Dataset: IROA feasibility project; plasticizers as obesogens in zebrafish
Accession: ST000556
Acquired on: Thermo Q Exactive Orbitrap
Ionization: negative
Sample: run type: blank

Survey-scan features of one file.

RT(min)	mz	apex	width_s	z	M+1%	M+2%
10.94	92.007	8.1e4	3	-	-	-
10.94	201.113	1.1e4	2	-	-	-
10.96	465.207	2.6e4	2	1	28	-
10.96	459.193	1.3e4	3	1	44	-
10.96	365.210	3.1e4	2	1	19	28
10.96	83.036	2.3e4	80	-	-	-
10.96	94.980	1.9e4	236	-	-	-
10.96	222.041	9.4e3	3	-	-	-
10.97	387.192	1.7e4	2	-	-	-
10.97	203.129	1.2e4	3	-	-	-
10.97	86.986	9.6e3	17	-	-	-
10.98	301.166	1.3e4	3	-	-	-
10.98	112.998	6.8e4	5	-	-	-
10.99	245.140	9.9e3	3	-	-	-
11.01	207.102	2.3e4	3	-	-	-
11.01	251.126	1.9e4	2	-	-	-
11.02	113.017	1.7e4	75	-	-	-
11.02	439.246	1.3e4	4	-	-	-
11.03	151.040	1.0e4	6	-	-	-
11.03	151.013	8.9e3	4	-	-	-
11.03	90.998	2.8e4	7	-	-	-
11.04	431.229	1.7e4	3	1	17	-
11.04	364.876	9.0e3	2	-	-	-
11.04	254.926	9.1e3	2	-	-	-
11.06	78.958	1.5e4	9	-	-	-
11.07	103.976	9.3e3	10	-	-	-
11.08	89.024	2.9e4	314	-	-	-
11.08	152.035	1.6e4	6	-	-	-
11.08	98.024	1.5e4	37	-	-	-
11.08	441.243	1.2e4	4	-	-	-
11.08	459.192	1.2e4	3	-	-	-
11.08	440.251	9.9e3	3	-	-	-
11.09	365.210	3.1e4	2	1	16	37
11.09	465.207	2.3e4	3	1	33	-
11.09	387.192	1.4e4	2	-	-	-
11.10	439.246	3.7e4	4	-	-	-
11.10	403.270	3.0e4	4	1	27	-
11.10	241.145	9.0e3	4	-	-	-
11.11	78.958	1.3e4	6	-	-	-
11.11	133.025	9.9e3	3	-	-	-
11.11	112.998	6.9e4	7	-	-	-
11.11	251.128	1.4e4	3	-	-	-
11.12	215.164	4.3e4	2	1	14	-
11.12	183.004	1.1e4	4	-	-	-
11.12	179.071	6.4e4	3	-	-	-
11.13	180.079	4.6e4	4	-	-	-
11.13	247.058	2.1e4	3	-	-	-
11.13	173.118	1.2e4	13	-	-	-
11.13	181.087	9.9e3	4	-	-	-
11.13	264.049	1.2e4	3	-	-	-
11.16	275.037	1.9e4	3	-	-	-
11.16	224.028	1.4e4	2	-	-	-
11.17	223.028	8.4e4	3	-	-	-
11.17	241.055	6.9e4	3	1	11	-
11.17	285.065	3.5e4	3	1	25	-
11.18	301.166	1.2e4	2	-	-	-
11.19	348.990	9.1e3	5	-	-	-
11.19	197.990	1.9e4	6	-	-	-
11.20	281.002	4.6e4	7	1	7	-
11.21	227.129	1.0e4	3	-	-	-
11.21	299.045	9.3e3	2	-	-	-
11.21	125.097	5.5e4	3	1	12	-
11.21	297.992	1.9e4	7	-	-	-
11.22	227.046	1.3e4	2	-	-	-
11.22	305.062	1.3e4	3	-	-	-
11.22	254.064	1.2e4	3	-	-	-
11.22	92.007	8.5e4	25	-	-	-
11.22	112.989	5.5e4	5	-	-	-
11.22	211.134	3.8e4	3	1	14	-
11.22	199.133	9.2e3	10	-	-	-
11.23	197.021	4.1e4	8	-	-	-
11.23	309.171	9.0e3	2	-	-	-
11.24	93.008	3.6e4	6	-	-	-
11.24	94.980	1.8e4	20	-	-	-
11.26	112.998	6.4e4	8	-	-	-
11.26	399.238	9.3e3	3	-	-	-
11.27	78.958	1.3e4	22	-	-	-
11.27	165.092	1.1e4	3	-	-	-
11.27	255.062	1.0e4	2	-	-	-
11.28	295.117	1.3e4	2	-	-	-
11.29	457.244	1.0e4	2	-	-	-
11.29	84.009	9.0e3	5	-	-	-
11.30	94.924	1.4e4	15	-	-	-
11.31	87.008	2.5e4	129	-	-	-
11.31	199.097	4.4e4	4	1	10	-
11.32	237.113	1.2e4	3	-	-	-
11.33	187.134	3.0e4	2	1	10	-
11.33	188.951	6.1e4	5	1	9	66
11.33	251.092	8.9e3	3	-	-	-
11.34	144.962	1.7e4	3	-	-	-
11.35	82.971	1.5e4	39	-	-	-
11.35	290.198	1.5e4	12	-	-	-
11.35	256.938	1.3e4	5	-	-	-
11.35	229.144	2.4e4	3	-	-	-
11.35	221.082	9.0e3	2	-	-	-
11.36	185.118	1.9e4	3	-	-	-
11.37	112.979	2.2e4	3	-	-	-
11.37	488.895	1.2e4	16	-	-	-
11.38	95.025	1.0e4	34	-	-	-
11.39	152.035	2.8e4	6	-	-	-
11.40	330.236	1.3e4	3	-	-	-
11.40	239.129	1.5e4	3	-	-	-
11.41	92.007	8.5e4	3	-	-	-
11.42	152.978	9.1e3	10	-	-	-
11.43	221.082	2.9e4	2	1	14	-
11.43	190.051	1.0e4	2	-	-	-
11.44	311.185	1.1e4	3	-	-	-
11.44	92.007	8.2e4	5	-	-	-
11.45	315.180	7.1e4	2	1	18	-
11.45	337.164	1.0e4	2	-	-	-
11.47	201.150	8.7e3	2	-	-	-
11.48	112.998	6.7e4	10	-	-	-
11.48	155.108	2.8e4	3	-	-	-
11.49	162.077	9.0e3	6	-	-	-
11.50	578.868	9.2e3	4	-	-	-
11.50	112.989	5.3e4	3	-	-	-
11.50	420.907	1.2e4	28	-	-	-
11.51	294.985	2.0e4	6	-	-	-
11.51	556.882	1.1e4	18	-	-	-
11.52	248.980	5.5e4	6	-	-	-
11.52	183.103	2.1e4	3	-	-	-
11.52	207.102	1.2e4	3	-	-	-
11.52	362.970	1.1e4	3	-	-	-
11.53	265.142	1.8e4	2	-	-	-
11.54	211.134	3.3e4	3	1	14	-
11.54	92.007	8.0e4	2	-	-	-
11.54	78.958	1.1e4	2	-	-	-
11.55	75.008	1.0e4	4	-	-	-
11.55	171.103	8.6e3	10	-	-	-
11.55	90.998	2.7e4	41	-	-	-
11.55	289.106	1.0e4	3	-	-	-
11.56	221.118	2.2e4	3	1	12	-
11.57	331.248	3.2e4	3	1	21	-
11.57	179.071	1.0e4	6	-	-	-
11.57	263.129	9.0e3	1	-	-	-
11.57	201.150	1.3e4	4	-	-	-
11.59	93.008	3.7e4	9	-	-	-
11.59	170.985	1.2e4	8	-	-	-
11.60	78.958	1.2e4	2	-	-	-
11.60	92.007	8.5e4	4	-	-	-
11.61	224.057	1.0e4	3	-	-	-
11.61	212.979	8.8e3	1	-	-	-
11.63	94.924	1.3e4	27	-	-	-
11.64	83.024	8.0e4	86	-	-	-
11.64	88.988	1.5e4	4	-	-	-
11.64	207.102	2.3e4	3	-	-	-
11.65	251.092	5.7e4	3	-	-	-
11.65	78.958	1.3e4	3	-	-	-
11.65	252.100	1.7e4	3	-	-	-
11.66	112.989	5.7e4	5	-	-	-
11.66	387.193	1.3e4	3	-	-	-
11.66	367.207	9.5e3	2	-	-	-
11.66	297.171	1.0e4	2	-	-	-
11.67	237.113	3.2e4	2	1	16	-
11.67	253.144	3.2e4	3	1	15	-
11.67	132.057	9.7e3	26	-	-	-
11.67	365.210	2.5e4	4	1	22	-
11.68	465.208	1.9e4	4	-	-	-
11.69	223.134	4.5e4	3	1	15	-
11.69	233.077	1.3e4	3	-	-	-
11.69	318.012	1.0e4	2	-	-	-
11.69	229.181	1.1e4	2	-	-	-
11.70	78.958	1.2e4	6	-	-	-
11.70	201.150	9.6e3	3	-	-	-
11.72	331.249	4.2e4	2	1	20	-
11.73	147.041	1.2e4	3	-	-	-
11.74	215.010	4.5e4	561	-	-	-
11.74	91.030	2.8e4	72	-	-	-
11.78	215.164	1.3e4	3	-	-	-
11.80	112.989	5.7e4	4	-	-	-
11.82	92.007	8.1e4	5	-	-	-
11.82	112.998	6.1e4	3	-	-	-
11.82	253.181	3.1e4	2	1	21	-
11.82	255.062	1.5e4	2	-	-	-
11.83	313.165	3.2e4	2	1	25	-
11.83	93.007	3.7e4	5	-	-	-
11.83	325.202	3.3e4	2	1	19	-
11.84	236.141	2.0e4	3	-	-	-
11.85	237.150	2.5e4	3	-	-	-
11.85	90.998	2.8e4	25	-	-	-
11.85	113.017	1.8e4	73	-	-	-
11.85	504.866	9.0e3	5	-	-	-
11.86	241.145	3.2e4	8	1	9	-
11.86	78.958	1.3e4	3	-	-	-
11.86	92.007	8.6e4	1	-	-	-
11.87	287.222	2.3e4	2	-	-	-
11.87	325.166	1.2e4	2	-	-	-
11.87	215.051	1.1e4	3	-	-	-
11.88	203.988	2.2e4	3	-	-	-
11.88	92.928	2.0e4	71	-	-	-
11.88	277.181	1.6e4	3	-	-	-
11.88	91.029	3.0e4	5	-	-	-
11.88	249.076	1.3e4	3	-	-	-
11.89	201.992	5.7e4	4	-	-	-
11.89	291.159	1.9e4	2	-	-	-
11.89	121.052	9.0e3	1	-	-	-
11.90	331.248	4.2e4	2	1	20	-
11.90	88.988	9.8e3	3	-	-	-
11.90	262.976	8.8e3	6	-	-	-
11.91	307.156	3.4e4	3	-	-	-
11.92	315.254	1.2e4	4	-	-	-
11.94	117.019	3.2e4	3	-	-	-
11.94	305.081	2.6e4	3	1	20	-
11.94	218.986	1.8e4	4	-	-	-
11.94	98.024	1.4e4	61	-	-	-
11.94	352.215	1.0e4	1	-	-	-
11.96	91.030	2.6e4	9	-	-	-
11.96	196.984	8.8e3	3	-	-	-
11.97	368.976	5.8e4	3	1	10	-
11.98	299.186	1.0e4	1	-	-	-
11.99	325.166	1.2e4	3	-	-	-
12.01	273.207	1.8e4	2	1	12	-
12.01	94.980	1.8e4	44	-	-	-
12.02	183.103	3.0e4	2	-	-	-
12.02	377.159	2.7e4	3	1	25	-
12.02	257.176	6.4e4	3	1	16	-
12.02	201.150	1.6e4	3	-	-	-
12.03	412.966	4.7e4	3	-	-	-
12.03	253.144	2.1e4	3	-	-	-
12.03	168.989	1.5e4	6	-	-	-
12.03	112.989	5.9e4	6	-	-	-
12.04	86.986	9.3e3	26	-	-	-
12.04	411.324	2.3e4	2	1	23	-
12.05	401.293	1.3e4	3	-	-	-
12.05	219.102	1.0e4	2	-	-	-
12.05	311.186	8.6e3	2	-	-	-
12.06	133.052	9.4e3	18	-	-	-
12.06	435.296	9.2e3	2	-	-	-
12.07	166.051	1.7e4	4	-	-	-
12.07	91.029	2.6e4	2	-	-	-
12.08	113.015	1.4e4	5	-	-	-
12.08	191.108	1.5e4	3	-	-	-
12.08	88.988	9.8e3	1	-	-	-
12.09	112.998	6.4e4	12	-	-	-
12.09	279.160	4.0e4	3	1	16	-
12.09	84.009	8.9e3	12	-	-	-
12.10	290.067	8.8e3	1	-	-	-
12.10	211.134	1.7e4	3	-	-	-
12.10	325.166	1.0e4	2	-	-	-
12.11	236.141	8.4e4	3	1	15	-
12.11	177.092	4.3e4	3	1	7	-
12.12	91.029	2.6e4	2	-	-	-
12.12	199.133	1.5e4	3	-	-	-
12.12	429.151	4.4e4	3	1	23	-
12.12	423.132	1.4e4	3	-	-	-
12.12	353.133	9.3e3	2	-	-	-
12.12	221.154	7.3e4	3	1	14	-
12.12	329.153	3.6e4	3	1	25	36
12.12	220.146	3.6e4	2	-	-	-
12.12	351.133	2.9e4	3	-	-	-
12.12	378.154	1.7e4	3	-	-	-
12.12	497.139	1.3e4	3	-	-	-
12.12	419.123	8.8e3	1	-	-	-
12.13	273.207	4.8e4	2	1	21	-
12.13	431.220	1.8e4	3	1	41	33
12.13	395.243	5.1e4	2	1	26	-
12.13	215.129	1.3e4	3	-	-	-
12.15	182.896	9.0e3	2	-	-	-
12.16	343.213	9.0e3	4	-	-	-
12.16	101.980	1.2e4	42	-	-	-
12.17	588.331	1.2e4	4	-	-	-
12.17	169.123	3.6e4	3	-	-	-
12.17	355.177	1.2e4	2	-	-	-
12.18	113.018	1.8e4	80	-	-	-
12.18	78.958	1.3e4	2	-	-	-
12.18	445.146	1.2e4	2	1	16	-
12.18	345.148	1.1e4	2	-	-	-
12.18	377.159	5.7e4	3	1	21	-
12.18	82.971	1.6e4	7	-	-	-
12.18	247.093	9.6e3	3	-	-	-
12.20	435.296	1.4e4	3	-	-	-
12.21	112.989	5.1e4	6	-	-	-
12.22	556.882	9.2e3	7	-	-	-
12.22	307.156	3.9e4	2	1	20	-
12.23	346.974	5.0e4	3	-	-	-
12.23	480.955	2.1e4	3	-	-	-
12.23	497.944	1.1e4	3	-	-	-
12.23	324.973	9.5e3	2	-	-	-
12.24	243.196	5.3e4	3	1	17	-
12.24	82.971	1.4e4	2	-	-	-
12.25	161.056	1.2e4	3	-	-	-
12.26	317.139	1.0e4	2	-	-	-
12.28	435.296	3.1e4	2	1	28	-
12.28	215.165	9.2e3	2	-	-	-
12.28	211.036	1.0e4	3	-	-	-
12.29	287.222	3.0e4	2	1	21	-
12.29	93.008	3.7e4	8	-	-	-
12.30	231.931	2.3e4	400	-	-	-
12.30	78.958	1.1e4	8	-	-	-
12.31	393.227	1.2e4	2	-	-	-
12.31	227.165	9.7e3	2	-	-	-
12.31	197.020	8.7e3	5	-	-	-
12.32	355.176	2.5e4	2	1	26	-
12.32	345.148	1.3e4	2	-	-	-
12.34	343.213	3.4e4	2	1	22	-
12.34	187.941	9.1e3	21	-	-	-
12.34	209.154	1.2e4	3	-	-	-
12.35	425.266	3.9e4	2	1	28	33
12.35	452.286	9.3e3	2	-	-	-
12.35	307.156	2.0e4	3	1	14	-
12.35	601.320	1.9e4	2	-	-	-
12.36	92.928	1.8e4	8	-	-	-
12.39	232.944	9.3e3	11	-	-	-
12.40	92.007	8.4e4	30	-	-	-
12.40	78.958	1.1e4	3	-	-	-
12.41	420.907	9.3e3	15	-	-	-
12.42	301.238	1.2e4	3	-	-	-
12.42	287.222	3.3e4	2	1	19	-
12.42	83.036	2.1e4	83	-	-	-
12.42	377.158	1.2e4	5	-	-	-
12.43	277.180	5.2e4	2	1	20	-
12.44	335.051	1.1e4	2	-	-	-
12.45	313.239	1.5e4	3	1	14	-
12.45	103.976	1.2e4	21	-	-	-
12.47	211.134	9.9e3	5	-	-	-
12.48	104.954	7.9e4	389	-	-	-
12.49	112.015	8.7e3	8	-	-	-
12.50	271.191	4.6e4	2	1	18	-
12.51	377.159	2.7e4	3	1	28	-
12.51	333.134	2.5e4	3	1	11	-
12.51	209.154	1.1e4	2	-	-	-
12.51	182.896	8.8e3	4	-	-	-
12.52	93.008	3.9e4	16	-	-	-
12.53	315.254	2.7e4	3	1	25	-
12.53	92.928	1.8e4	26	-	-	-
12.54	297.152	3.6e4	9	1	24	-
12.54	249.149	9.5e3	3	-	-	-
12.54	227.165	8.9e3	5	-	-	-
12.55	82.971	1.3e4	21	-	-	-
12.57	88.003	1.3e4	84	-	-	-
12.58	112.998	5.7e4	5	-	-	-
12.58	307.156	9.3e3	3	-	-	-
12.58	228.902	1.1e4	21	-	-	-
12.59	90.998	2.5e4	17	-	-	-
12.60	112.989	6.2e4	18	-	-	-
12.60	285.206	9.8e3	2	-	-	-
12.60	92.007	8.2e4	11	-	-	-
12.61	94.924	1.5e4	59	-	-	-
12.61	432.864	9.5e3	6	-	-	-
12.61	297.086	1.3e4	3	-	-	-
12.61	324.106	4.4e4	2	1	14	-
12.61	195.139	4.0e4	3	1	8	-
12.61	375.102	1.8e4	5	-	-	-
12.62	82.971	1.6e4	3	-	-	-
12.63	171.020	1.0e4	40	-	-	-
12.63	255.197	9.1e3	2	-	-	-
12.64	193.087	8.8e3	5	-	-	-
12.65	578.868	1.3e4	38	-	-	-
12.65	494.912	1.0e4	16	-	-	-
12.65	207.139	2.0e4	3	-	-	-
12.65	281.869	1.2e4	3	-	-	-
12.65	78.958	1.1e4	7	-	-	-
12.65	444.893	9.0e3	3	-	-	-
12.66	171.139	8.3e4	3	1	12	-
12.66	301.097	2.9e4	3	1	17	-
12.66	317.070	1.4e4	3	-	-	-
12.66	369.084	1.2e4	3	-	-	-
12.66	283.865	1.1e4	3	-	-	-
12.66	270.134	9.9e3	2	-	-	-
12.66	256.116	1.8e4	3	-	-	-
12.67	82.971	1.4e4	5	-	-	-
12.67	215.165	1.2e4	3	-	-	-
12.68	376.903	1.2e4	20	-	-	-
12.68	333.169	1.8e4	3	1	15	-
12.69	379.175	3.0e4	2	1	18	-
12.69	401.155	1.2e4	2	-	-	-
12.70	112.998	6.3e4	10	-	-	-
12.70	297.152	3.3e4	5	1	19	-
12.71	197.118	1.6e4	3	-	-	-
12.72	78.958	1.1e4	4	-	-	-
12.72	383.241	1.5e4	2	-	-	-
12.73	829.574	1.4e4	5	-	-	-
12.73	240.132	1.1e4	3	-	-	-
12.74	195.139	1.7e4	2	-	-	-
12.74	101.980	1.2e4	66	-	-	-
12.74	205.123	2.0e4	2	-	-	-
12.75	93.008	3.5e4	30	-	-	-
12.75	247.134	1.5e4	3	1	16	-
12.76	197.963	7.0e4	227	-	-	-
12.76	487.109	8.7e3	3	-	-	-
12.77	92.007	8.2e4	13	-	-	-
12.77	429.151	6.8e4	3	1	24	-
12.77	112.989	6.2e4	7	-	-	-
12.77	329.153	5.1e4	2	1	19	34
12.77	378.155	3.8e4	3	1	21	-
12.77	497.139	2.6e4	3	-	-	-
12.77	423.132	1.9e4	2	-	-	-
12.77	351.133	5.2e4	3	1	24	39
12.77	193.159	2.4e4	2	-	-	-
12.77	565.126	1.3e4	2	-	-	-
12.77	609.337	1.3e4	2	-	-	-
12.77	419.123	1.3e4	2	-	-	-
12.77	249.186	1.2e4	2	-	-	-
12.77	82.971	1.2e4	4	-	-	-
12.77	168.003	1.1e4	70	-	-	-
12.77	633.112	1.1e4	2	-	-	-
12.77	439.107	1.0e4	2	-	-	-
12.78	383.145	1.7e4	3	-	-	-
12.78	227.071	1.6e4	4	-	-	-
12.79	257.211	1.6e4	3	-	-	-
